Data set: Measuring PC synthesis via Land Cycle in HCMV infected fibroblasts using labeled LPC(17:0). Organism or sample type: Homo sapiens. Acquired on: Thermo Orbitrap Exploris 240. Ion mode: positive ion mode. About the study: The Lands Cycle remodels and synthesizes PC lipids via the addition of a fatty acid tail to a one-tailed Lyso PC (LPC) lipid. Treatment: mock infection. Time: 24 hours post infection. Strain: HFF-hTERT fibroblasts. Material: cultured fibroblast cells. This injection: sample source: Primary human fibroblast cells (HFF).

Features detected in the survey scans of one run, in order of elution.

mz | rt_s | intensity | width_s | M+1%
925.7962 | 712 | 4.7e5 | 6 | -
710.6806 | 712 | 4.2e5 | 3 | 61
1263.1719 | 712 | 3.4e5 | 3 | 94
1572.4290 | 712 | 2.1e5 | 4 | 142
926.8530 | 712 | 2.1e5 | 8 | 75
682.6496 | 712 | 2.0e5 | 4 | 58
661.5320 | 712 | 1.6e5 | 4 | 55
910.7848 | 712 | 1.5e5 | 4 | 59
912.7996 | 712 | 1.2e5 | 7 | 50
1318.1422 | 712 | 1.2e5 | 3 | 106
572.4885 | 712 | 1.1e5 | 3 | -
1314.1904 | 713 | 8.8e4 | 3 | -
695.5736 | 714 | 8.4e5 | 5 | 62
1684.4608 | 715 | 9.9e5 | 5 | 118
862.7846 | 715 | 5.6e5 | 6 | 61
549.4875 | 715 | 4.5e5 | 4 | 23
577.5191 | 715 | 4.0e5 | 5 | 44
1527.3123 | 715 | 3.7e5 | 3 | -
871.7036 | 715 | 3.3e5 | 6 | -
1476.2941 | 715 | 3.2e5 | 3 | 145
760.6966 | 715 | 2.1e5 | 7 | 63
528.4101 | 715 | 1.8e5 | 13 | -
616.5412 | 715 | 1.6e5 | 8 | -
702.5422 | 715 | 1.5e5 | 10 | -
922.8664 | 715 | 1.4e5 | 6 | -
1057.6886 | 715 | 1.3e5 | 6 | -
251.1643 | 715 | 1.3e5 | 6 | -
660.4888 | 715 | 1.3e5 | 9 | -
750.5583 | 715 | 1.2e5 | 7 | -
409.1622 | 715 | 1.1e5 | 180 | -
733.6691 | 715 | 1.0e5 | 6 | -
514.3948 | 715 | 9.9e4 | 9 | -
516.3319 | 715 | 9.4e4 | 12 | -
911.6840 | 715 | 2.6e5 | 6 | -
398.3628 | 715 | 2.5e5 | 28 | -
912.6879 | 715 | 2.4e5 | 4 | 69
891.7423 | 715 | 2.0e5 | 5 | -
479.3195 | 715 | 1.7e5 | 8 | -
688.1997 | 715 | 1.4e5 | 37 | -
878.7818 | 715 | 1.4e5 | 4 | -
503.4134 | 715 | 9.7e4 | 4 | -
467.1651 | 715 | 8.4e4 | 26 | -
989.7006 | 716 | 1.8e5 | 5 | -
277.1798 | 716 | 1.0e5 | 6 | -
921.7127 | 717 | 8.3e5 | 6 | 71
279.1590 | 717 | 2.2e5 | 9 | -
359.2047 | 717 | 2.1e5 | 72 | -
992.8637 | 717 | 1.8e5 | 5 | 66
498.3998 | 717 | 1.7e5 | 8 | -
633.5579 | 717 | 1.5e5 | 7 | -
1229.9141 | 717 | 1.4e5 | 4 | 81
490.2282 | 717 | 1.2e5 | 9 | -
454.3738 | 717 | 1.1e5 | 8 | -
1006.8796 | 717 | 7.1e5 | 6 | 72
927.7404 | 717 | 3.4e5 | 5 | 67
517.4461 | 717 | 1.3e5 | 7 | -
872.7090 | 717 | 1.2e5 | 4 | -
772.2735 | 717 | 9.4e4 | 5 | -
886.7857 | 718 | 9.2e5 | 6 | 66
810.7545 | 718 | 8.1e5 | 4 | 47
894.8480 | 718 | 4.2e5 | 4 | 67
1553.3296 | 718 | 2.3e5 | 3 | -
1244.0022 | 718 | 1.6e5 | 4 | 74
419.2428 | 718 | 1.4e5 | 18 | -
358.3680 | 718 | 1.0e5 | 4 | -
721.5890 | 719 | 1.0e6 | 4 | 63
697.5896 | 719 | 3.6e5 | 4 | -
786.7123 | 719 | 3.1e5 | 4 | 62
971.8827 | 719 | 3.0e5 | 9 | -
776.7229 | 719 | 2.7e5 | 9 | 73
758.6804 | 719 | 2.5e5 | 4 | -
1710.4767 | 719 | 2.1e5 | 4 | 116
479.3923 | 719 | 1.7e5 | 6 | -
427.1726 | 719 | 1.7e5 | 176 | -
484.3843 | 719 | 1.6e5 | 11 | -
737.5636 | 719 | 1.6e5 | 4 | -
448.2690 | 719 | 1.2e5 | 8 | -
493.4081 | 719 | 8.5e5 | 19 | 16
692.6338 | 719 | 6.3e5 | 4 | 41
600.5196 | 719 | 2.7e5 | 8 | -
377.2153 | 719 | 1.8e5 | 155 | -
765.5776 | 719 | 1.7e5 | 8 | -
1502.3110 | 719 | 1.5e5 | 4 | -
572.4367 | 719 | 1.4e5 | 38 | -
762.7115 | 719 | 1.2e5 | 3 | -
835.2394 | 719 | 1.2e5 | 9 | -
680.4801 | 719 | 1.1e5 | 4 | -
370.3549 | 720 | 1.2e6 | 6 | 18
736.6969 | 720 | 4.0e5 | 4 | 73
656.5824 | 720 | 3.0e5 | 3 | -
708.6655 | 720 | 3.0e5 | 4 | 64
687.5474 | 720 | 1.9e5 | 3 | -
1032.8967 | 720 | 1.9e5 | 6 | -
422.2173 | 720 | 1.7e5 | 8 | -
678.6187 | 720 | 1.6e5 | 4 | -
371.3158 | 720 | 8.7e4 | 4 | -
964.7181 | 722 | 3.5e5 | 8 | 79
1528.3257 | 722 | 3.3e5 | 4 | 145
948.8009 | 722 | 6.8e5 | 6 | 84
937.6998 | 722 | 5.6e5 | 5 | 61
